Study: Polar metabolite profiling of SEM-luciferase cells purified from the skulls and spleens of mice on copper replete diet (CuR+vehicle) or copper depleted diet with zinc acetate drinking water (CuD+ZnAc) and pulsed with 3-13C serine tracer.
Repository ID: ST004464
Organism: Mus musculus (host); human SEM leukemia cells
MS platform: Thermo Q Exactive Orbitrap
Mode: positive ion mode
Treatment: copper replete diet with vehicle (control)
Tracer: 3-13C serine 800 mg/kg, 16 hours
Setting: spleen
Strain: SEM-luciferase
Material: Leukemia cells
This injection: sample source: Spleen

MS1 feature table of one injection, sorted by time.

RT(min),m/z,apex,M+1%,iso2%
10.16,156.065,2.2e5,-,-
10.18,729.073,4.4e5,-,-
10.18,545.958,3.7e5,-,-
10.18,277.046,3.4e5,-,-
10.18,370.115,2.2e5,-,-
10.18,227.052,2.1e5,-,-
10.18,382.045,1.7e5,-,-
10.18,184.139,1.1e5,-,-
10.20,469.021,1.4e6,-,-
10.20,631.116,1.2e6,28,-
10.20,893.100,5.1e5,36,-
10.20,243.020,4.6e5,-,-
10.20,610.035,2.9e5,-,-
10.20,261.029,2.8e5,-,-
10.20,602.909,2.5e5,-,-
10.20,304.150,2.2e5,-,-
10.20,521.959,1.9e5,-,-
10.20,322.099,1.7e5,-,-
10.20,504.949,1.3e5,-,-
10.20,142.031,1.3e5,-,-
10.20,152.034,1.1e5,-,-
10.22,868.110,6.9e5,34,-
10.22,623.982,3.8e5,-,-
10.22,347.042,3.1e5,-,-
10.22,393.083,2.9e5,-,-
10.22,458.281,2.6e5,-,-
10.22,723.480,2.2e5,-,-
10.22,144.157,1.6e5,-,-
10.22,96.044,1.4e5,-,-
10.22,174.127,1.4e5,-,-
10.22,106.086,1.4e5,-,-
10.24,342.087,1.1e6,-,-
10.24,412.367,5.3e5,35,-
10.24,504.934,5.2e5,24,-
10.24,420.034,1.8e5,-,-
10.24,368.297,1.3e5,-,-
10.24,207.016,1.2e5,-,-
10.24,433.305,1.2e5,-,-
10.25,444.354,1.7e6,-,-
10.25,262.132,3.9e5,-,-
